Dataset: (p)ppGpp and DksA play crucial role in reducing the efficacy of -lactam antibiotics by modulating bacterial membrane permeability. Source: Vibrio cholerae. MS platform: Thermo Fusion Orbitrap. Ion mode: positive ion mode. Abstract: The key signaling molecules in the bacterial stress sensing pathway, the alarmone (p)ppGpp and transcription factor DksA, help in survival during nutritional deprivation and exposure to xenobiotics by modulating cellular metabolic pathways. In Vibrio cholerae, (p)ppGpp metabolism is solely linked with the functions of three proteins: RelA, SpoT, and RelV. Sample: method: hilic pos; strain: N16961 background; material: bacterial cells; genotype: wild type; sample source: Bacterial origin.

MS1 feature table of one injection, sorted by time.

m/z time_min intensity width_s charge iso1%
125.0710 4.28 8.0e3 46 - -
200.1839 4.28 7.5e3 69 - -
773.8581 4.31 1.1e4 48 - -
684.2031 4.31 1.1e4 105 - -
338.6880 4.34 6.2e4 128 - -
202.1438 4.34 3.3e4 25 1 17
248.7814 4.34 2.1e4 76 - -
292.9937 4.34 2.0e4 14 - -
794.7874 4.34 1.2e4 43 - -
366.9264 4.34 1.2e4 11 - -
263.1391 4.34 1.1e4 11 - -
569.5335 4.34 7.3e3 44 - -
306.7400 4.34 6.9e3 37 - -
136.1050 4.34 6.3e3 25 - -
188.8252 4.37 3.1e4 62 - -
414.6180 4.37 2.5e4 53 - -
544.5117 4.37 2.5e4 50 - -
174.1277 4.37 1.7e4 276 - -
495.6009 4.37 1.4e4 51 - -
176.8753 4.37 1.1e4 97 - -
530.5350 4.37 9.3e3 14 - -
268.8314 4.37 8.0e3 58 - -
284.8053 4.37 7.9e3 48 - -
493.6037 4.37 7.7e3 53 - -
323.2986 4.37 6.2e3 23 - -
468.5818 4.40 4.4e4 124 - -
347.7357 4.40 1.9e4 57 - -
437.6423 4.40 1.8e4 53 - -
315.9306 4.40 1.7e4 23 - -
636.4157 4.40 1.4e4 73 - -
548.5065 4.40 9.1e3 48 - -
178.1339 4.40 8.6e3 9 - -
540.5174 4.40 8.0e3 50 - -
389.8631 4.40 7.5e3 21 - -
585.5076 4.40 6.8e3 30 - -
499.5955 4.40 6.8e3 16 - -
990.1042 4.40 6.4e3 11 - -
484.5559 4.43 3.5e4 51 - -
402.2123 4.43 2.2e4 12 - -
546.5091 4.43 2.0e4 43 - -
421.6683 4.43 1.7e4 53 - -
309.2273 4.43 1.2e4 263 - -
373.8892 4.43 8.6e3 20 - -
89.0598 4.43 8.5e3 37 - -
556.4914 4.43 7.7e3 14 - -
645.4634 4.43 7.1e3 14 - -
221.1384 4.43 6.2e3 44 - -
180.1383 4.43 6.2e3 12 - -
486.5532 4.46 3.9e4 55 - -
558.4885 4.46 1.9e4 41 - -
562.4831 4.46 1.6e4 35 - -
620.4415 4.46 1.5e4 25 - -
294.2905 4.46 1.4e4 7 - -
511.5750 4.46 1.3e4 53 - -
526.5405 4.46 1.3e4 27 - -
694.3740 4.46 1.2e4 16 - -
497.5983 4.46 1.2e4 55 - -
708.3510 4.46 9.6e3 21 - -
450.6107 4.46 9.6e3 53 - -
564.4805 4.46 8.5e3 39 - -
479.6270 4.46 6.6e3 16 - -
297.0582 4.49 3.1e4 265 - -
241.9980 4.49 3.1e4 25 - -
542.5144 4.49 2.1e4 43 - -
466.5846 4.49 1.9e4 59 - -
219.1339 4.49 1.6e4 16 - -
616.4472 4.49 1.2e4 41 - -
692.3768 4.49 1.2e4 20 - -
634.4184 4.49 1.2e4 18 - -
299.9567 4.49 1.1e4 20 - -
602.4707 4.49 1.1e4 35 - -
622.4391 4.49 1.0e4 30 - -
571.5309 4.49 8.8e3 55 - -
391.8609 4.49 8.7e3 12 - -
678.4001 4.49 8.7e3 12 - -
375.8867 4.49 7.8e3 16 - -
664.4574 4.49 6.9e3 69 - -
638.4130 4.49 6.5e3 18 - -
541.8069 4.49 6.2e3 14 - -
356.1201 4.52 1.7e4 21 - -
696.3713 4.52 1.1e4 14 - -
756.9228 4.52 1.1e4 20 - -
317.9281 4.52 8.9e3 16 - -
282.2792 4.52 8.0e3 25 - -
131.0492 4.52 7.7e3 16 - -
222.1125 4.52 7.3e3 25 - -
632.4212 4.52 7.3e3 32 - -
701.4096 4.52 7.1e3 20 - -
132.0656 4.52 6.7e3 50 - -
247.2169 4.55 3.7e4 11 - -
407.9184 4.55 2.4e4 18 - -
103.0544 4.55 2.3e4 25 - -
116.0529 4.55 1.5e4 187 - -
118.0652 4.55 1.5e4 36 - -
297.2173 4.55 1.4e4 126 - -
149.0597 4.55 1.2e4 21 - -
481.8510 4.55 1.0e4 20 - -
394.0761 4.55 9.8e3 18 - -
465.8771 4.55 8.9e3 16 - -
189.0524 4.55 8.0e3 46 - -
145.0761 4.55 8.0e3 21 - -
286.1762 4.55 7.5e3 28 - -
525.2807 4.55 7.4e3 11 - -
138.0550 4.55 7.4e3 23 - -
205.0859 4.55 7.0e3 60 - -
122.0965 4.55 6.9e3 21 - -
722.5100 4.55 6.7e3 20 - -
229.1547 4.58 9.5e4 25 1 13
204.0867 4.58 3.9e4 21 - -
244.0792 4.58 2.9e4 16 - -
318.0118 4.58 1.7e4 21 - -
137.0652 4.58 1.5e4 91 - -
175.0017 4.58 1.4e4 23 - -
483.8481 4.58 1.4e4 20 - -
186.0761 4.58 1.0e4 14 - -
604.5617 4.58 9.5e3 12 - -
391.9443 4.58 9.1e3 16 - -
409.2717 4.58 7.2e3 68 - -
167.0825 4.58 6.7e3 20 - -
136.1121 4.61 9.7e4 11 1 10
247.0938 4.61 5.4e4 119 - -
308.8316 4.61 5.2e4 12 - -
382.7641 4.61 4.8e4 12 - -
178.9717 4.61 4.7e4 9 - -
180.1019 4.61 4.6e4 20 - -
252.9043 4.61 3.4e4 12 - -
333.9857 4.61 2.9e4 20 - -
222.0972 4.61 2.3e4 21 - -
456.6966 4.61 2.3e4 12 - -
438.7254 4.61 1.7e4 12 - -
409.9156 4.61 1.6e4 20 - -
254.9015 4.61 1.5e4 9 - -
588.5879 4.61 1.5e4 16 - -
512.6578 4.61 1.4e4 9 - -
259.2268 4.61 1.3e4 228 - -
226.0241 4.61 1.2e4 20 - -
310.8295 4.61 1.1e4 9 - -
198.0074 4.61 1.1e4 7 - -
144.9822 4.61 1.1e4 53 - -
335.9830 4.61 1.1e4 23 - -
175.0866 4.61 1.1e4 20 - -
483.7156 4.61 7.8e3 9 - -
317.8792 4.61 7.8e3 9 - -
223.0826 4.61 7.7e3 59 - -
839.2889 4.61 7.6e3 21 - -
393.9417 4.61 6.6e3 21 - -
356.9380 4.61 6.2e3 12 - -
306.8341 4.64 1.0e5 11 - -
268.8782 4.64 8.1e4 12 - -
290.8602 4.64 6.4e4 12 - -
216.9276 4.64 6.1e4 12 - -
380.7667 4.64 5.1e4 12 - -
364.7928 4.64 4.7e4 12 - -
366.7901 4.64 4.3e4 12 - -
270.8756 4.64 4.0e4 12 - -
350.9282 4.64 3.7e4 9 - -
292.8576 4.64 3.3e4 12 - -
388.8841 4.64 2.8e4 9 - -
440.7227 4.64 2.7e4 12 - -
196.9438 4.64 2.6e4 9 - -
234.8997 4.64 2.1e4 11 - -
372.9101 4.64 2.0e4 7 - -
454.6993 4.64 1.9e4 12 - -
334.9543 4.64 1.9e4 7 - -
348.8189 4.64 1.8e4 11 - -
274.8862 4.64 1.8e4 11 - -
514.6554 4.64 1.7e4 11 - -
484.7987 4.64 1.6e4 7 - -
590.5850 4.64 1.6e4 12 - -
384.7617 4.64 1.6e4 12 - -
458.6940 4.64 1.5e4 11 - -
326.8368 4.64 1.5e4 11 - -
259.1653 4.64 1.5e4 12 - -
530.6289 4.64 1.4e4 11 - -
368.7879 4.64 1.4e4 12 - -
500.7727 4.64 1.4e4 7 - -
410.8660 4.64 1.3e4 7 - -
218.9257 4.64 1.2e4 7 - -
424.7487 4.64 1.2e4 11 - -
721.5067 4.64 1.2e4 45 - -
328.8341 4.64 1.2e4 9 - -
516.6527 4.64 1.1e4 9 - -
442.7200 4.64 1.1e4 11 - -
333.8530 4.64 1.1e4 9 - -
219.0764 4.64 1.1e4 20 - -
391.8116 4.64 1.0e4 7 - -
467.8743 4.64 1.0e4 20 - -
664.5177 4.64 9.9e3 9 - -
200.9536 4.64 9.1e3 7 - -
486.7964 4.64 8.6e3 7 - -
498.6813 4.64 8.3e3 11 - -
173.0921 4.64 8.2e3 32 - -
666.5147 4.64 7.8e3 7 - -
592.5830 4.64 7.5e3 7 - -
111.0666 4.64 7.3e3 75 - -
272.8736 4.64 6.9e3 9 - -
557.7808 4.64 6.5e3 12 - -
188.0706 4.67 9.9e4 21 1 12
208.0137 4.67 4.1e4 39 - -
350.8161 4.67 1.4e4 11 - -
218.0924 4.67 1.4e4 21 - -
281.0090 4.67 1.4e4 18 - -
211.1077 4.67 1.2e4 9 - -
532.6268 4.67 1.2e4 11 - -
146.0601 4.67 1.2e4 21 - -
662.5205 4.67 1.0e4 11 - -
133.0990 4.67 9.9e3 20 - -
606.5593 4.67 8.8e3 12 - -
572.6138 4.67 8.6e3 12 - -
574.6112 4.67 6.3e3 11 - -
159.0917 4.70 8.0e4 21 1 11
157.0761 4.70 3.2e4 21 - -
285.0830 4.70 2.4e4 9 - -
323.0390 4.70 2.3e4 9 - -
354.9416 4.70 1.4e4 20 - -
192.0397 4.70 1.3e4 37 - -
144.0656 4.70 9.2e3 23 - -
738.5280 4.70 8.9e3 98 - -
210.0118 4.70 7.2e3 21 - -
248.0972 4.70 6.3e3 71 - -
162.0761 4.73 3.3e4 11 - -
243.0603 4.73 1.7e4 18 - -
153.0407 4.73 1.5e4 18 - -
324.0593 4.76 1.3e4 14 - -
158.0807 4.76 8.0e3 9 - -
130.0652 4.76 7.4e3 23 - -
530.5353 4.76 6.4e3 7 - -
111.0918 4.76 6.1e3 16 - -
334.1762 4.76 6.1e3 16 - -
619.7825 4.79 1.9e4 18 - -
621.7798 4.79 1.2e4 16 - -
677.7413 4.79 1.1e4 12 - -
361.0140 4.79 1.1e4 12 - -
153.0538 4.79 1.0e4 12 - -
509.8733 4.79 1.0e4 12 - -
617.7851 4.79 1.0e4 16 - -
753.6711 4.79 7.6e3 9 - -
366.8917 4.79 6.7e3 12 - -
395.9875 4.82 8.5e4 16 1 12
380.0135 4.82 3.8e4 16 - -
529.8758 4.82 2.5e4 16 - -
469.9201 4.82 1.8e4 16 - -
471.9174 4.82 1.8e4 16 - -
460.9624 4.82 1.6e4 16 - -
202.1438 4.82 1.4e4 18 - -
88.1122 4.82 1.4e4 16 - -
320.0392 4.82 1.3e4 16 - -
182.1176 4.82 1.0e4 21 - -
288.0939 4.82 1.0e4 12 - -
695.7123 4.82 1.0e4 14 - -
306.2429 4.82 8.3e3 45 - -
627.1287 4.82 7.9e3 9 - -
570.8716 4.82 6.3e3 11 - -
433.9434 4.84 6.2e4 16 1 12
342.1521 4.84 4.0e4 16 1 14
605.1466 4.84 3.6e4 12 1 23
545.8499 4.84 3.2e4 16 - -
543.8525 4.84 3.0e4 16 - -
285.0962 4.84 2.9e4 16 - -
567.1908 4.84 2.2e4 12 - -
527.8787 4.84 1.9e4 18 - -
547.8473 4.84 1.8e4 16 - -
282.0834 4.84 1.7e4 16 - -
300.0939 4.84 1.5e4 16 - -
753.0118 4.84 1.4e4 12 - -
382.0108 4.84 1.4e4 14 - -
643.1024 4.84 1.3e4 11 - -
423.0065 4.84 1.3e4 18 - -
679.0791 4.84 1.2e4 11 - -
362.0088 4.84 1.2e4 14 - -
693.7148 4.84 1.2e4 14 - -
755.0092 4.84 1.2e4 9 - -
453.9461 4.84 1.0e4 12 - -
601.8116 4.84 1.0e4 14 - -
507.8760 4.84 1.0e4 14 - -
769.6447 4.84 9.3e3 9 - -
679.7383 4.84 9.0e3 14 - -
455.9433 4.84 8.1e3 12 - -
681.0765 4.84 7.1e3 9 - -
751.6734 4.84 6.2e3 7 - -
156.0516 4.84 6.2e3 16 - -
589.1727 4.84 6.0e3 9 - -
360.0107 4.87 7.9e4 16 - -
323.0521 4.87 2.4e4 18 - -
344.0370 4.87 2.3e4 16 - -
417.9694 4.87 1.7e4 16 - -
603.8085 4.87 1.4e4 16 - -
272.0991 4.87 1.4e4 16 - -
283.0912 4.87 1.4e4 11 - -
531.8732 4.87 1.3e4 16 - -
605.8056 4.87 1.1e4 14 - -
515.9933 4.87 8.8e3 14 - -
299.0541 4.87 7.8e3 20 - -
183.0625 4.87 6.6e3 12 - -
239.1060 4.90 1.0e5 13 1 10
227.0429 4.90 8.6e4 7 - -
244.1115 4.90 4.0e4 16 1 17
277.0619 4.90 3.4e4 13 - -
189.0870 4.90 2.4e4 9 - -
315.0178 4.90 1.8e4 11 - -
478.0373 4.90 9.5e3 12 - -
176.0931 4.90 8.4e3 39 - -
101.1074 4.90 7.3e3 18 - -
226.1802 4.90 7.1e3 131 - -
139.0754 4.90 6.0e3 25 - -
374.2287 4.93 1.0e4 7 - -
195.1228 4.93 9.7e3 14 - -
458.6941 4.93 8.1e3 9 - -
326.8369 4.93 7.5e3 7 - -
127.0866 4.93 6.5e3 21 - -
101.0962 4.93 6.4e3 14 - -
304.2999 4.96 5.2e4 11 1 23
146.1176 4.96 2.9e4 14 - -
332.3312 4.96 2.7e4 13 - -
203.1390 4.96 2.3e4 7 - -
192.1747 4.96 1.3e4 92 - -
442.7202 4.96 8.1e3 9 - -
398.1689 4.99 4.3e4 9 - -
297.1809 4.99 2.0e4 13 - -
436.1248 4.99 1.5e4 11 - -
189.1234 4.99 1.2e4 7 - -
248.1857 4.99 6.4e3 18 - -
166.1227 5.02 6.4e4 7 - -
394.6493 5.02 5.3e4 96 - -
340.6854 5.02 2.5e4 28 - -
488.5506 5.02 2.3e4 21 - -
560.4858 5.02 2.2e4 21 - -
618.4443 5.02 2.0e4 20 - -
315.1915 5.02 1.8e4 11 - -
692.3768 5.02 1.2e4 25 - -
638.4129 5.02 7.4e3 12 - -
349.7331 5.02 6.7e3 20 - -
244.7869 5.05 4.6e4 128 - -
470.5791 5.05 4.4e4 23 - -
542.5144 5.05 2.0e4 21 - -
122.0965 5.05 1.9e4 12 - -
634.4184 5.05 1.2e4 21 - -
302.7456 5.05 1.1e4 21 - -
376.6780 5.05 1.1e4 23 - -
604.4676 5.05 1.0e4 16 - -
678.4003 5.05 9.9e3 16 - -
632.4214 5.05 9.8e3 16 - -
690.3796 5.05 8.7e3 14 - -
768.3067 5.05 8.4e3 16 - -
540.5171 5.05 7.8e3 16 - -
676.4030 5.05 7.8e3 16 - -
370.6613 5.05 6.8e3 12 - -
145.1336 5.05 6.5e3 27 - -
571.5309 5.05 6.4e3 12 - -
228.8130 5.05 6.3e3 14 - -
517.1431 5.08 1.0e5 9 - -
198.0873 5.08 6.9e4 9 - -
167.1179 5.08 6.0e4 7 - -
396.6466 5.08 4.6e4 23 - -
412.6206 5.08 4.6e4 21 - -
115.0867 5.08 4.2e4 9 - -
322.7140 5.08 4.0e4 23 - -
117.1387 5.08 3.5e4 133 - -
555.0990 5.08 3.2e4 9 - -
392.6519 5.08 2.9e4 21 - -
472.5765 5.08 2.9e4 20 - -
452.6078 5.08 2.4e4 20 - -
398.6440 5.08 2.2e4 21 - -
558.4883 5.08 1.7e4 20 - -
170.8544 5.08 1.7e4 34 - -
184.0717 5.08 1.5e4 9 - -
238.1726 5.08 1.3e4 7 - -
456.6025 5.08 1.2e4 85 - -
224.7931 5.08 9.1e3 14 - -
564.4805 5.08 8.6e3 14 - -
513.5723 5.08 8.1e3 27 - -
710.3483 5.08 7.9e3 16 - -
419.6711 5.08 7.4e3 25 - -
410.6233 5.11 5.1e4 23 - -
544.5117 5.11 2.9e4 20 - -
378.6753 5.11 2.1e4 21 - -
546.5090 5.11 2.0e4 20 - -
528.5378 5.11 1.9e4 18 - -
562.4831 5.11 1.9e4 20 - -
134.1176 5.11 1.8e4 11 - -
380.6724 5.11 1.8e4 23 - -
300.1918 5.11 1.7e4 46 - -
297.2398 5.11 1.6e4 43 - -
482.5585 5.11 1.5e4 21 - -
526.5404 5.11 1.5e4 20 - -
331.1977 5.11 1.4e4 9 - -
694.3740 5.11 1.2e4 18 - -
166.1074 5.11 1.1e4 11 - -
864.5276 5.11 9.1e3 16 - -
255.2431 5.11 8.1e3 60 - -
548.5065 5.11 8.0e3 14 - -
878.5054 5.11 7.0e3 12 - -
382.6700 5.11 6.9e3 32 - -
336.6906 5.14 9.4e4 124 - -
320.7167 5.14 6.2e4 23 - -
264.7554 5.14 4.4e4 128 - -
96.9219 5.14 4.1e4 133 - -
159.1128 5.14 3.7e4 9 - -
219.1340 5.14 3.1e4 7 - -
408.6261 5.14 2.6e4 21 - -
